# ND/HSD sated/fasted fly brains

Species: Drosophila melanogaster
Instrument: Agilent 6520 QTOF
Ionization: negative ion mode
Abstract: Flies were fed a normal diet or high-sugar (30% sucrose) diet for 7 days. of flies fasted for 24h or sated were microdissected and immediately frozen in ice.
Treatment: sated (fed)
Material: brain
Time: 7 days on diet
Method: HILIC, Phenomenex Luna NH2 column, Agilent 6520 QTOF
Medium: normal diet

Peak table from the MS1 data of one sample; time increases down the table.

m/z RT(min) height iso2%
141.015 31.43 8.4e2 -
134.972 31.48 9.2e2 -
358.880 31.53 1.3e3 -
165.021 31.53 1.0e3 -
457.831 31.53 1.0e3 -
552.819 31.53 9.2e2 -
318.891 31.54 1.0e3 -
270.884 31.56 1.4e3 -
134.973 31.56 1.0e3 -
210.927 31.58 2.6e3 -
370.868 31.59 1.5e3 -
247.052 31.61 1.3e3 -
234.924 31.63 1.4e3 -
535.810 31.68 9.5e2 -
395.868 31.74 1.8e3 -
193.053 31.74 8.9e2 -
1030.012 31.79 8.8e2 -
234.922 31.83 1.8e3 -
210.925 31.86 2.8e3 -
285.099 31.86 1.3e3 -
356.994 31.86 8.6e2 -
199.172 31.91 8.0e2 -
247.053 31.93 1.1e3 -
691.978 31.93 9.1e2 -
247.050 32.01 8.4e2 -
176.930 32.06 8.8e2 -
150.934 32.06 8.8e2 -
358.883 32.08 9.2e2 -
435.082 32.11 1.2e3 -
193.056 32.13 1.0e3 -
59.015 32.16 1.0e3 -
440.871 32.16 9.2e2 -
177.041 32.19 9.1e2 -
235.180 32.21 9.7e2 -
257.925 32.28 9.2e2 -
285.098 32.29 1.6e3 -
247.053 32.29 1.0e3 -
318.887 32.29 8.6e2 -
294.892 32.31 8.3e2 -
177.036 32.33 8.5e2 -
983.994 32.34 1.2e3 -
171.138 32.36 1.3e3 -
310.902 32.38 2.1e3 -
285.046 32.38 1.3e3 -
274.880 32.39 1.1e3 -
235.183 32.43 9.2e2 -
311.905 32.43 9.0e2 -
121.032 32.44 1.0e3 -
358.879 32.46 1.3e3 -
208.070 32.48 1.7e3 -
176.929 32.48 1.1e3 -
209.068 32.48 8.4e2 -
370.868 32.49 1.2e3 -
150.935 32.51 1.1e3 -
214.913 32.51 9.5e2 -
141.015 32.53 1.0e3 -
535.808 32.59 9.4e2 -
177.039 32.63 1.0e3 -
120.038 32.66 8.8e2 -
254.905 32.69 1.1e3 -
234.925 32.74 1.4e3 -
285.046 32.76 1.2e3 -
397.864 32.78 1.9e3 -
150.934 32.81 1.0e3 -
287.912 32.83 8.7e2 -
208.071 32.84 1.5e3 -
235.182 32.84 1.3e3 -
294.889 32.84 8.3e2 -
253.020 32.91 1.1e3 -
435.082 32.94 1.6e3 -
352.856 32.96 1.4e3 -
435.085 32.98 1.2e3 -
150.935 33.01 1.2e3 -
193.054 33.03 1.1e3 -
312.905 33.06 1.2e3 -
294.890 33.08 1.0e3 -
259.921 33.08 8.4e2 -
141.014 33.13 8.5e2 -
414.868 33.14 1.1e3 -
247.049 33.16 1.3e3 -
199.170 33.16 8.8e2 -
274.881 33.18 1.0e3 -
98.954 33.19 9.3e2 -
270.881 33.23 1.6e3 -
356.994 33.23 9.4e2 -
358.879 33.24 1.2e3 -
233.924 33.31 2.0e3 -
247.053 33.33 1.4e3 -
398.863 33.33 1.2e3 -
958.972 33.33 9.7e2 -
338.898 33.34 1.3e3 -
150.937 33.34 1.0e3 -
285.100 33.36 1.6e3 -
234.921 33.36 1.5e3 -
414.874 33.36 1.3e3 -
227.201 33.38 9.2e2 -
310.899 33.44 1.7e3 -
364.889 33.46 8.7e2 -
270.882 33.51 1.3e3 -
395.867 33.51 1.3e3 -
214.907 33.51 1.0e3 -
193.053 33.54 8.8e2 -
1002.922 33.58 1.6e3 -
254.905 33.58 1.2e3 -
176.927 33.58 9.8e2 -
983.999 33.59 1.1e3 -
1030.009 33.59 1.0e3 -
311.904 33.59 8.1e2 -
208.070 33.61 1.8e3 -
352.857 33.61 1.4e3 -
358.882 33.61 1.0e3 -
338.896 33.63 1.2e3 -
287.910 33.66 9.6e2 -
193.055 33.76 9.5e2 -
270.881 33.79 1.4e3 -
214.913 33.79 1.2e3 -
233.045 33.83 1.7e3 -
274.880 33.88 8.4e2 -
176.981 33.89 8.3e2 -
177.040 33.91 9.9e2 -
310.901 33.93 1.6e3 -
338.896 33.94 1.1e3 -
150.936 33.94 9.4e2 -
141.016 33.98 9.6e2 -
234.923 33.99 1.4e3 -
176.929 33.99 1.3e3 -
414.871 33.99 9.6e2 -
177.043 33.99 8.8e2 -
174.956 34.03 2.2e3 -
285.047 34.03 1.1e3 -
227.202 34.03 8.6e2 -
312.908 34.03 8.6e2 -
293.892 34.03 8.0e2 -
150.934 34.04 1.0e3 -
120.039 34.04 9.3e2 -
193.053 34.06 9.1e2 -
192.903 34.08 1.5e3 -
59.015 34.08 1.0e3 -
134.973 34.09 1.0e3 -
435.084 34.14 1.2e3 -
177.039 34.16 9.3e2 -
476.836 34.19 9.5e2 -
156.948 34.23 2.2e3 -
285.046 34.23 9.8e2 -
193.052 34.23 9.3e2 -
214.912 34.24 1.2e3 -
141.017 34.24 1.0e3 -
186.974 34.24 8.7e2 -
176.983 34.24 8.6e2 -
997.014 34.29 1.4e3 -
691.975 34.29 1.1e3 -
122.967 34.29 8.9e2 -
1042.044 34.29 8.3e2 -
358.878 34.33 9.6e2 -
247.052 34.36 1.4e3 -
312.907 34.38 9.3e2 -
254.904 34.39 9.4e2 -
192.905 34.41 8.6e2 -
285.098 34.43 1.8e3 -
1030.013 34.43 1.1e3 -
171.139 34.44 1.4e3 -
247.056 34.44 1.2e3 -
352.856 34.46 1.1e3 -
210.923 34.53 2.1e3 -
285.100 34.53 1.2e3 -
335.901 34.58 1.3e3 -
214.916 34.64 1.0e3 -
193.054 34.64 9.9e2 -
141.014 34.66 1.0e3 -
210.925 34.68 2.3e3 -
141.017 34.78 1.1e3 -
285.099 34.81 1.1e3 -
364.888 34.83 8.3e2 -
312.906 34.83 8.3e2 -
397.866 34.99 8.3e2 -
176.980 34.99 8.2e2 -
358.878 35.03 8.5e2 -
287.911 35.03 8.0e2 -
150.936 35.06 9.1e2 -
249.026 35.08 9.3e2 -
235.180 35.08 8.2e2 -
247.050 35.11 1.5e3 -
214.916 35.11 8.5e2 -
312.908 35.11 8.0e2 -
210.927 35.18 2.6e3 -
192.905 35.18 1.1e3 -
247.053 35.24 1.4e3 -
285.100 35.26 1.6e3 -
435.084 35.26 1.1e3 -
235.181 35.28 9.8e2 -
1031.982 35.33 8.0e2 -
208.068 35.38 1.4e3 -
338.895 35.38 8.9e2 -
352.856 35.43 1.1e3 -
156.948 35.46 1.6e3 -
177.039 35.48 8.1e2 -
120.038 35.61 9.1e2 -
193.054 35.63 1.1e3 -
171.137 35.64 1.1e3 -
254.906 35.64 8.8e2 -
